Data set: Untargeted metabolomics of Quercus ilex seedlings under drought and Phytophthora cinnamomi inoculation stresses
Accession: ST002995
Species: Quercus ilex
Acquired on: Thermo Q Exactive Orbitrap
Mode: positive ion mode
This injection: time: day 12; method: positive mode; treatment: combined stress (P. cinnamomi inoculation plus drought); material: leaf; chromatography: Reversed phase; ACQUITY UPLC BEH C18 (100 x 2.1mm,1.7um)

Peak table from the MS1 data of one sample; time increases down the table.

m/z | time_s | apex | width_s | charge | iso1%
493.1675 | 236 | 2.6e6 | 4 | - | -
225.1094 | 236 | 1.6e6 | 5 | - | -
185.1172 | 236 | 1.6e6 | 4 | - | -
227.1249 | 236 | 1.4e6 | 3 | - | -
248.1854 | 236 | 8.5e5 | 5 | - | -
156.1018 | 237 | 1.8e6 | 3 | - | -
179.0337 | 238 | 3.2e6 | 3 | - | -
441.1363 | 238 | 2.1e6 | 3 | - | -
288.2167 | 238 | 1.5e6 | 3 | - | -
181.0493 | 238 | 1.1e6 | 4 | - | -
260.1854 | 238 | 9.1e5 | 4 | - | -
385.1464 | 238 | 8.8e5 | 4 | - | -
315.0708 | 238 | 6.9e6 | 4 | 1 | 13
385.1102 | 238 | 2.6e6 | 3 | 1 | 17
153.0180 | 238 | 2.6e6 | 4 | - | -
169.0495 | 238 | 1.7e6 | 4 | - | -
469.1313 | 238 | 1.5e6 | 4 | - | -
171.0286 | 238 | 1.3e6 | 4 | - | -
551.1366 | 238 | 1.3e6 | 3 | - | -
209.1145 | 238 | 1.1e6 | 3 | - | -
477.0999 | 239 | 3.2e6 | 5 | 1 | 23
462.2329 | 239 | 2.7e6 | 3 | 1 | 23
247.1326 | 239 | 1.7e6 | 3 | - | -
449.1626 | 239 | 1.7e6 | 3 | - | -
521.1835 | 239 | 1.6e6 | 5 | 1 | 21
427.1956 | 239 | 1.2e6 | 3 | - | -
472.1445 | 239 | 9.9e5 | 5 | 1 | 23
131.0702 | 240 | 5.3e6 | 3 | - | -
281.1470 | 240 | 3.3e6 | 4 | - | -
259.1651 | 240 | 2.4e6 | 4 | - | -
177.0756 | 240 | 1.4e6 | 3 | - | -
194.1022 | 240 | 1.4e6 | 3 | - | -
201.1596 | 240 | 9.6e5 | 3 | - | -
731.1602 | 241 | 5.5e6 | 3 | 1 | 41
441.0812 | 241 | 2.7e6 | 3 | - | -
158.1174 | 241 | 1.9e6 | 8 | 1 | 12
180.0992 | 241 | 1.4e6 | 8 | - | -
295.1268 | 241 | 8.5e5 | 3 | - | -
163.0752 | 242 | 1.6e6 | 7 | - | -
344.1336 | 242 | 1.6e6 | 3 | - | -
501.1573 | 242 | 1.6e6 | 3 | - | -
102.9701 | 242 | 1.6e6 | 7 | - | -
167.0674 | 242 | 1.3e6 | 4 | - | -
229.1407 | 242 | 1.1e6 | 4 | - | -
347.1333 | 242 | 9.2e5 | 3 | - | -
131.0490 | 242 | 9.1e5 | 8 | - | -
279.1588 | 242 | 8.5e5 | 5 | - | -
403.1571 | 242 | 8.1e5 | 6 | - | -
449.1413 | 242 | 8.1e5 | 4 | - | -
153.1272 | 243 | 5.6e6 | 3 | 1 | 10
211.1302 | 243 | 3.8e6 | 3 | - | -
185.0807 | 243 | 3.4e6 | 3 | - | -
135.1166 | 243 | 3.1e6 | 3 | - | -
305.1568 | 243 | 2.3e6 | 5 | 1 | 15
300.2015 | 243 | 1.3e6 | 5 | - | -
283.1749 | 243 | 1.3e6 | 5 | - | -
649.2121 | 243 | 1.1e6 | 7 | 1 | 42
671.1941 | 243 | 9.0e5 | 3 | - | -
421.1125 | 243 | 8.5e5 | 4 | - | -
216.0880 | 243 | 8.3e5 | 3 | - | -
431.1520 | 243 | 8.2e5 | 4 | - | -
231.1126 | 243 | 5.0e6 | 3 | 1 | 13
134.9963 | 243 | 3.9e6 | 22 | - | -
259.1174 | 243 | 3.1e6 | 3 | - | -
317.1017 | 243 | 1.8e6 | 3 | - | -
167.0702 | 243 | 1.6e6 | 4 | - | -
304.1752 | 243 | 1.4e6 | 3 | - | -
349.0891 | 243 | 1.4e6 | 4 | 1 | 18
310.1469 | 243 | 1.1e6 | 3 | - | -
239.0887 | 243 | 9.3e5 | 4 | - | -
325.1314 | 243 | 9.1e5 | 4 | - | -
199.0937 | 243 | 8.7e5 | 2 | - | -
151.0752 | 243 | 8.1e5 | 7 | - | -
479.1731 | 244 | 6.9e6 | 3 | 1 | 19
261.0868 | 244 | 1.8e6 | 3 | - | -
188.0704 | 244 | 9.7e5 | 3 | - | -
413.1413 | 244 | 9.2e5 | 3 | - | -
309.0965 | 244 | 8.7e5 | 4 | - | -
227.1251 | 244 | 8.7e5 | 4 | - | -
351.1547 | 245 | 4.0e6 | 3 | - | -
147.0439 | 245 | 3.8e6 | 5 | 1 | 11
485.1283 | 245 | 1.3e6 | 2 | - | -
178.0835 | 245 | 1.1e6 | 3 | - | -
207.1378 | 246 | 3.5e6 | 4 | 1 | 14
225.1482 | 246 | 2.8e6 | 4 | - | -
439.1210 | 246 | 2.6e6 | 4 | 1 | 17
225.1093 | 246 | 1.6e6 | 7 | - | -
209.1145 | 246 | 1.5e6 | 3 | - | -
151.1116 | 246 | 1.1e6 | 4 | - | -
393.0787 | 246 | 1.0e6 | 6 | 1 | 19
204.1593 | 246 | 9.3e5 | 3 | - | -
434.1652 | 246 | 9.1e5 | 3 | - | -
189.1271 | 246 | 8.6e5 | 4 | - | -
315.0707 | 246 | 8.3e5 | 5 | - | -
293.0289 | 247 | 2.8e6 | 4 | 1 | 12
225.1230 | 247 | 1.9e6 | 3 | - | -
213.1120 | 247 | 1.9e6 | 3 | - | -
357.1176 | 247 | 1.2e6 | 4 | - | -
169.0857 | 247 | 9.7e5 | 5 | - | -
173.0286 | 248 | 5.2e6 | 93 | - | -
275.0911 | 248 | 2.9e6 | 3 | - | -
184.0966 | 248 | 1.3e6 | 3 | - | -
438.1025 | 248 | 1.2e6 | 2 | - | -
384.1438 | 248 | 2.3e6 | 3 | - | -
221.1170 | 248 | 2.1e6 | 3 | - | -
404.1701 | 248 | 2.0e6 | 4 | - | -
165.0908 | 248 | 2.0e6 | 5 | - | -
279.1200 | 248 | 1.7e6 | 3 | - | -
177.0908 | 248 | 8.8e5 | 3 | - | -
319.1497 | 249 | 4.3e6 | 3 | - | -
127.0752 | 249 | 1.8e6 | 4 | - | -
160.1330 | 249 | 1.6e6 | 3 | - | -
449.1625 | 249 | 1.4e6 | 4 | - | -
180.1228 | 249 | 9.6e5 | 2 | - | -
117.0908 | 249 | 9.2e5 | 4 | - | -
398.2017 | 250 | 6.9e6 | 3 | 1 | 19
156.1017 | 250 | 3.8e6 | 4 | - | -
501.1572 | 250 | 3.1e6 | 3 | 1 | 22
182.0809 | 250 | 2.7e6 | 4 | - | -
140.0704 | 250 | 2.2e6 | 4 | - | -
496.2018 | 250 | 1.5e6 | 4 | - | -
479.1730 | 250 | 1.5e6 | 3 | - | -
347.1808 | 250 | 1.2e6 | 3 | - | -
247.0486 | 250 | 1.1e6 | 3 | - | -
284.1125 | 250 | 1.1e6 | 3 | - | -
206.0802 | 250 | 9.9e5 | 5 | - | -
219.0626 | 251 | 8.2e6 | 3 | - | -
325.1253 | 251 | 3.4e6 | 3 | - | -
210.1097 | 251 | 1.3e6 | 3 | - | -
371.1671 | 251 | 1.1e6 | 8 | - | -
409.1116 | 251 | 8.4e5 | 5 | - | -
317.1205 | 252 | 6.7e6 | 3 | 1 | 11
147.0438 | 252 | 3.8e6 | 4 | - | -
179.0700 | 252 | 2.2e6 | 4 | - | -
314.1230 | 252 | 2.2e6 | 3 | - | -
312.1649 | 252 | 2.0e6 | 3 | - | -
385.2804 | 253 | 5.4e6 | 2 | - | -
419.1154 | 253 | 4.4e6 | 3 | - | -
265.1043 | 253 | 2.7e6 | 3 | - | -
483.1467 | 253 | 2.0e6 | 3 | - | -
243.1224 | 253 | 1.4e6 | 3 | - | -
331.0840 | 253 | 9.1e5 | 5 | - | -
311.0758 | 253 | 7.9e5 | 3 | - | -
349.1254 | 253 | 6.6e6 | 3 | 1 | 18
372.1437 | 253 | 5.9e6 | 5 | 1 | 23
344.1700 | 253 | 4.4e6 | 3 | - | -
289.0704 | 253 | 3.0e6 | 3 | 1 | 18
389.1778 | 253 | 3.0e6 | 7 | - | -
339.2751 | 253 | 2.1e6 | 3 | - | -
601.1310 | 253 | 1.7e6 | 2 | - | -
241.1431 | 253 | 1.4e6 | 4 | - | -
263.1251 | 253 | 8.7e5 | 4 | - | -
409.1600 | 254 | 5.4e6 | 3 | - | -
405.1363 | 254 | 3.5e6 | 3 | 1 | 16
385.1464 | 254 | 3.1e6 | 3 | - | -
380.1910 | 254 | 1.0e6 | 3 | - | -
345.1541 | 254 | 9.3e5 | 4 | - | -
187.1326 | 255 | 3.2e6 | 7 | 1 | 9
91.0388 | 255 | 2.1e6 | 326 | - | -
403.1018 | 255 | 1.8e6 | 3 | - | -
205.1432 | 255 | 1.7e6 | 6 | - | -
250.2010 | 255 | 1.1e6 | 3 | - | -
531.2040 | 255 | 8.8e5 | 3 | - | -
487.2016 | 256 | 7.5e6 | 3 | 1 | 21
519.2042 | 256 | 4.0e6 | 3 | 1 | 24
237.0730 | 256 | 2.8e6 | 3 | - | -
504.2281 | 256 | 2.7e6 | 3 | - | -
263.0779 | 256 | 1.9e6 | 3 | - | -
367.1020 | 256 | 1.4e6 | 3 | - | -
514.2489 | 256 | 1.4e6 | 3 | - | -
469.1912 | 256 | 1.2e6 | 3 | - | -
346.1280 | 256 | 1.0e6 | 3 | - | -
151.0752 | 256 | 1.0e6 | 4 | - | -
497.2224 | 256 | 9.2e5 | 3 | - | -
131.0490 | 256 | 8.4e5 | 4 | - | -
134.9963 | 257 | 4.0e6 | 6 | - | -
323.1962 | 257 | 2.8e6 | 4 | 1 | 21
449.1624 | 257 | 1.7e6 | 4 | - | -
386.1594 | 258 | 5.1e6 | 4 | - | -
331.1360 | 258 | 2.5e6 | 3 | - | -
193.0831 | 258 | 2.2e6 | 3 | - | -
387.1282 | 258 | 1.6e6 | 4 | - | -
409.1100 | 258 | 1.3e6 | 4 | - | -
269.1017 | 258 | 9.4e5 | 3 | - | -
227.0912 | 258 | 9.1e5 | 5 | - | -
225.1093 | 258 | 8.6e5 | 5 | - | -
171.0987 | 258 | 7.6e6 | 3 | - | -
521.1835 | 258 | 4.0e6 | 4 | - | -
389.1778 | 258 | 3.5e6 | 3 | 1 | 17
425.1412 | 258 | 3.4e6 | 3 | - | -
317.1209 | 258 | 2.2e6 | 4 | - | -
481.1673 | 258 | 2.1e6 | 3 | - | -
420.1858 | 258 | 1.5e6 | 3 | - | -
149.1171 | 258 | 1.4e6 | 3 | - | -
313.0679 | 258 | 1.2e6 | 3 | - | -
411.1256 | 258 | 1.1e6 | 3 | - | -
476.2121 | 258 | 9.6e5 | 3 | - | -
387.1623 | 259 | 4.0e6 | 4 | 1 | 18
209.1534 | 259 | 4.0e6 | 6 | 1 | 13
225.1482 | 259 | 3.1e6 | 4 | 1 | 13
